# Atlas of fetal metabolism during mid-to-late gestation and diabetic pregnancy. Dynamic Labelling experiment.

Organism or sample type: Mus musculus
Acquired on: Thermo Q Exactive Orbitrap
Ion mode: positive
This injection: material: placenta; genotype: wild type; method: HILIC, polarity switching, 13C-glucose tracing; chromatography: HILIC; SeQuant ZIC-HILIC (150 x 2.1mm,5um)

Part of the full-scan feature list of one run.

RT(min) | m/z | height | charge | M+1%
8.32 | 270.100 | 2.2e4 | - | -
8.32 | 157.097 | 1.7e4 | - | -
8.32 | 195.087 | 1.6e4 | - | -
8.32 | 381.078 | 1.6e4 | - | -
8.32 | 324.045 | 1.6e4 | - | -
8.32 | 112.076 | 1.5e4 | - | -
8.32 | 96.089 | 1.2e4 | - | -
8.32 | 114.128 | 1.0e4 | - | -
8.37 | 310.113 | 8.9e4 | - | -
8.37 | 292.102 | 4.9e4 | - | -
8.37 | 148.071 | 4.4e4 | - | -
8.37 | 228.037 | 4.1e4 | - | -
8.37 | 450.157 | 3.6e4 | - | -
8.37 | 271.103 | 3.6e4 | - | -
8.37 | 319.016 | 3.2e4 | - | -
8.37 | 276.166 | 3.2e4 | - | -
8.43 | 173.021 | 7.9e4 | - | -
8.43 | 175.082 | 7.4e4 | - | -
8.43 | 195.003 | 7.0e4 | - | -
8.43 | 304.100 | 4.6e4 | - | -
8.43 | 282.118 | 3.9e4 | - | -
8.43 | 193.094 | 3.8e4 | - | -
8.43 | 335.063 | 2.0e4 | - | -
8.43 | 140.011 | 2.0e4 | - | -
8.43 | 219.174 | 1.1e4 | - | -
8.43 | 138.091 | 6.4e3 | - | -
8.48 | 88.076 | 9.8e4 | - | -
8.48 | 214.014 | 6.5e4 | - | -
8.48 | 560.078 | 4.7e4 | - | -
8.48 | 128.954 | 4.3e4 | - | -
8.48 | 445.164 | 3.9e4 | - | -
8.48 | 100.022 | 3.4e4 | - | -
8.48 | 160.097 | 1.4e4 | - | -
8.48 | 217.024 | 1.3e4 | - | -
8.48 | 227.223 | 1.3e4 | - | -
8.48 | 256.075 | 1.2e4 | - | -
8.48 | 231.134 | 1.2e4 | - | -
8.48 | 102.029 | 9.1e3 | - | -
8.48 | 228.232 | 7.7e3 | - | -
8.48 | 110.105 | 6.8e3 | - | -
8.54 | 205.082 | 9.7e4 | - | -
8.54 | 176.066 | 5.3e4 | - | -
8.54 | 378.070 | 3.4e4 | - | -
8.54 | 264.039 | 3.2e4 | - | -
8.54 | 282.034 | 2.0e4 | - | -
8.54 | 249.144 | 1.8e4 | - | -
8.54 | 245.061 | 1.7e4 | - | -
8.54 | 377.145 | 1.5e4 | - | -
8.54 | 249.063 | 1.3e4 | - | -
8.54 | 357.055 | 1.2e4 | - | -
8.54 | 209.069 | 8.8e3 | - | -
8.54 | 149.083 | 8.5e3 | - | -
8.54 | 143.081 | 7.8e3 | - | -
8.54 | 108.081 | 7.3e3 | - | -
8.59 | 561.196 | 6.7e4 | 1 | 28
8.59 | 347.024 | 5.3e4 | - | -
8.59 | 97.029 | 4.5e4 | - | -
8.59 | 275.171 | 3.1e4 | - | -
8.59 | 770.278 | 3.0e4 | - | -
8.59 | 145.133 | 2.3e4 | - | -
8.59 | 284.053 | 2.1e4 | - | -
8.59 | 213.015 | 2.0e4 | - | -
8.59 | 112.076 | 1.1e4 | - | -
8.59 | 195.123 | 1.0e4 | - | -
8.59 | 151.086 | 7.4e3 | - | -
8.59 | 113.060 | 6.6e3 | - | -
8.65 | 450.017 | 1.1e5 | - | -
8.65 | 191.066 | 1.1e5 | - | -
8.65 | 234.025 | 6.3e4 | - | -
8.65 | 136.048 | 6.0e4 | - | -
8.65 | 237.996 | 4.4e4 | - | -
8.65 | 748.296 | 4.4e4 | 1 | 36
8.65 | 260.052 | 2.7e4 | - | -
8.65 | 472.000 | 2.4e4 | - | -
8.65 | 568.137 | 2.2e4 | - | -
8.65 | 112.108 | 2.1e4 | - | -
8.65 | 506.013 | 1.9e4 | - | -
8.65 | 145.061 | 1.9e4 | - | -
8.65 | 450.127 | 1.5e4 | - | -
8.65 | 422.224 | 1.4e4 | - | -
8.65 | 279.118 | 1.1e4 | - | -
8.65 | 179.064 | 8.1e3 | - | -
8.65 | 121.101 | 7.6e3 | - | -
8.70 | 290.020 | 8.8e4 | - | -
8.70 | 144.065 | 8.4e4 | - | -
8.70 | 293.097 | 7.0e4 | - | -
8.70 | 819.122 | 6.7e4 | - | -
8.70 | 639.123 | 6.4e4 | - | -
8.70 | 405.008 | 6.3e4 | - | -
8.70 | 639.071 | 6.2e4 | - | -
8.70 | 652.051 | 5.3e4 | 1 | 28
8.70 | 168.065 | 5.3e4 | - | -
8.70 | 262.103 | 4.8e4 | - | -
8.70 | 426.990 | 2.4e4 | - | -
8.70 | 442.184 | 2.0e4 | - | -
8.70 | 96.045 | 9.8e3 | - | -
8.70 | 372.189 | 9.7e3 | - | -
8.70 | 230.095 | 6.7e3 | - | -
8.70 | 141.066 | 6.5e3 | - | -
8.75 | 615.153 | 8.6e4 | - | -
